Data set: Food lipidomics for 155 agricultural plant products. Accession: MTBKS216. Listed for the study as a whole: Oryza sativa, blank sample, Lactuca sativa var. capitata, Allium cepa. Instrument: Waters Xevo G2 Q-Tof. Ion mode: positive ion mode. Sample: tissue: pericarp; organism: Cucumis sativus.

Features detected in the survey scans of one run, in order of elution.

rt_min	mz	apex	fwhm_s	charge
7.26	780.558	7.6e2	10	-
7.26	580.468	6.8e2	3	-
7.26	890.529	6.6e2	5	-
7.26	698.667	6.0e2	6	-
7.27	170.130	1.1e3	14	-
7.27	852.688	5.6e2	4	-
7.27	748.672	5.2e2	12	-
7.27	691.522	4.8e2	4	-
7.27	921.763	4.0e2	7	-
7.27	1469.021	6.1e2	3	-
7.27	716.518	6.0e2	9	-
7.27	139.123	5.9e2	3	-
7.27	568.431	3.8e2	8	-
7.28	914.789	4.8e2	3	-
7.28	711.436	3.5e2	4	-
7.29	301.208	5.2e2	2	-
7.29	149.935	3.8e2	5	-
7.30	653.407	1.5e3	5	-
7.30	190.953	1.3e3	5	-
7.30	708.632	5.3e2	6	-
7.30	151.120	5.3e2	11	-
7.30	564.547	4.6e2	4	-
7.30	981.286	1.4e3	3	1
7.30	980.273	1.4e3	3	-
7.30	932.746	7.6e2	1	-
7.30	1443.017	4.5e2	4	1
7.30	692.523	4.4e2	2	-
7.30	882.046	4.1e2	2	-
7.30	897.552	3.9e2	2	-
7.31	756.553	1.1e3	3	-
7.31	537.432	6.3e2	2	-
7.31	1469.996	5.1e2	5	-
7.31	984.297	4.7e2	1	-
7.31	910.743	4.1e2	1	-
7.31	736.667	3.6e2	3	-
7.31	917.528	7.3e2	3	-
7.31	190.960	7.1e2	7	-
7.31	883.741	4.8e2	2	-
7.31	129.101	4.6e2	1	-
7.31	207.157	3.7e2	4	-
7.31	671.458	3.5e2	2	-
7.32	915.548	1.0e3	2	2
7.32	759.569	7.1e2	2	-
7.32	596.487	5.8e2	3	-
7.32	779.555	5.0e2	2	-
7.32	167.036	3.5e2	1	-
7.32	917.039	9.8e2	7	-
7.32	893.536	9.2e2	1	-
7.32	537.441	6.0e2	5	-
7.32	689.579	5.3e2	2	-
7.32	881.734	5.2e2	2	-
7.32	757.551	4.3e2	2	-
7.32	901.532	3.8e2	1	-
7.33	915.534	1.0e3	8	-
7.33	868.721	8.3e2	2	-
7.33	392.284	5.5e2	4	-
7.33	862.614	4.5e2	3	-
7.33	873.584	6.7e2	2	-
7.33	912.585	3.5e2	1	-
7.33	691.508	5.9e2	3	1
7.33	199.172	4.8e2	2	-
7.33	984.263	4.7e2	4	-
7.33	1419.015	4.4e2	2	-
7.34	607.547	1.1e3	2	-
7.34	188.957	1.0e3	15	-
7.34	890.048	8.5e2	2	1
7.34	885.801	3.7e2	2	-
7.34	1468.021	7.6e2	2	-
7.34	916.525	7.2e2	3	-
7.34	982.811	6.5e2	2	-
7.34	891.544	5.7e2	4	-
7.34	715.509	4.9e2	2	-
7.34	125.107	4.9e2	8	-
7.34	869.747	3.7e2	5	-
7.35	892.540	7.8e2	2	-
7.35	907.526	5.0e2	2	-
7.35	884.780	6.2e2	4	-
7.35	1418.002	5.0e2	2	-
7.36	758.572	1.0e3	8	-
7.36	893.547	9.6e2	2	-
7.36	651.404	9.4e2	1	-
7.36	149.023	9.2e2	24	-
7.36	780.555	8.0e2	15	-
7.36	757.562	7.2e2	3	-
7.36	778.538	6.3e2	5	-
7.36	897.525	5.1e2	3	-
7.36	752.682	4.7e2	5	-
7.36	896.537	3.9e2	15	-
7.36	870.609	3.8e2	2	-
7.36	908.770	1.5e3	4	-
7.36	884.796	6.7e2	2	-
7.36	607.540	5.7e2	2	-
7.36	653.419	4.2e2	2	-
7.37	690.506	1.6e3	11	-
7.37	190.955	1.1e3	3	-
7.37	873.569	1.0e3	2	-
7.37	695.466	5.8e2	3	-
7.37	883.784	3.5e2	2	-
7.37	183.145	1.1e3	2	-
7.37	596.485	5.0e2	2	-
7.37	807.716	4.5e2	3	-
7.37	151.125	3.9e2	3	-
7.37	710.482	9.4e2	2	-
7.37	894.542	7.3e2	5	-
7.37	711.466	5.1e2	1	-
7.37	199.168	3.7e2	4	-
7.38	713.494	8.5e2	7	-
7.38	155.117	5.9e2	3	-
7.38	1443.030	3.8e2	5	-
7.38	1416.989	4.6e2	6	-
7.38	983.824	4.2e2	1	-
7.39	563.541	6.2e2	2	-
7.39	137.108	4.9e2	3	-
7.39	542.495	4.2e2	3	-
7.39	893.538	8.1e2	36	-
7.39	167.033	7.9e2	1	-
7.39	756.538	7.3e2	2	-
7.39	691.602	5.9e2	5	1
7.39	534.423	5.5e2	6	-
7.39	114.091	5.5e2	23	-
7.39	427.368	5.3e2	6	-
7.39	693.446	5.2e2	2	-
7.39	943.741	4.9e2	3	-
7.39	607.554	4.2e2	2	-
7.39	450.361	3.6e2	2	-
7.39	616.575	3.6e2	2	-
7.40	170.130	1.2e3	6	-
7.40	921.304	9.3e2	1	-
7.40	171.148	7.1e2	5	-
7.40	895.581	6.7e2	2	-
7.40	1468.047	6.2e2	2	-
7.40	1443.004	5.6e2	6	-
7.40	158.153	4.8e2	1	-
7.40	907.522	3.4e2	10	-
7.40	908.754	8.5e2	9	-
7.40	868.718	7.0e2	4	-
7.40	1469.007	6.5e2	8	-
7.40	125.104	5.8e2	1	-
7.40	671.463	5.0e2	4	-
7.40	409.385	5.0e2	6	-
7.40	540.468	4.9e2	2	-
7.40	782.580	4.6e2	3	-
7.40	759.577	4.3e2	2	1
7.40	597.482	4.0e2	8	-
7.40	1465.984	3.9e2	15	-
7.40	790.703	3.6e2	2	-
7.41	914.766	8.8e2	5	-
7.41	691.507	7.1e2	2	-
7.41	920.294	4.9e2	7	-
7.41	715.516	3.7e2	3	-
7.41	914.787	1.2e3	6	1
7.41	688.508	7.5e2	4	-
7.41	595.474	7.4e2	5	-
7.41	890.541	6.6e2	13	-
7.41	923.318	5.6e2	7	-
7.43	689.501	8.1e2	11	-
7.43	155.114	6.5e2	10	-
7.45	907.780	1.5e3	8	-
7.45	1469.034	9.5e2	9	1
7.45	923.766	6.1e2	8	-
7.45	695.452	5.2e2	5	-
7.48	983.615	1.4e3	6	-
7.48	893.551	1.1e3	15	-
7.48	980.793	8.9e2	6	-
7.48	892.518	6.5e2	7	-
7.48	1011.829	5.3e2	7	-
7.48	111.093	4.6e2	12	-
7.48	1466.994	4.0e2	11	-
7.50	892.060	8.1e2	9	2
7.50	716.532	6.4e2	7	-
7.52	409.371	6.7e2	8	-
7.52	883.783	3.9e2	5	-
7.52	740.674	3.9e2	11	-
7.54	714.518	8.0e2	9	-
7.54	856.734	5.4e2	12	-
7.55	916.798	1.6e3	5	1
7.55	534.423	1.0e3	6	-
7.55	795.504	6.3e2	4	-
7.55	427.378	4.7e2	12	-
7.55	199.172	4.1e2	11	-
7.55	672.464	3.5e2	5	-
7.57	444.379	1.0e3	11	-
7.57	782.639	7.8e2	6	-
7.57	884.768	7.3e2	3	-
7.57	137.108	4.3e2	7	-
7.57	129.101	3.7e2	8	-
7.57	907.530	3.6e2	9	1
7.57	125.107	3.6e2	12	-
7.58	444.374	1.2e3	10	-
7.58	758.575	1.1e3	8	-
7.58	919.768	6.9e2	5	-
7.58	778.521	5.8e2	9	-
7.58	167.036	4.1e2	15	-
7.59	918.739	1.0e3	5	-
7.59	407.364	8.9e2	5	1
7.59	183.150	6.2e2	13	-
7.59	693.451	6.2e2	7	-
7.59	301.218	5.4e2	15	-
7.59	575.504	4.6e2	9	-
7.59	898.813	3.7e2	5	-
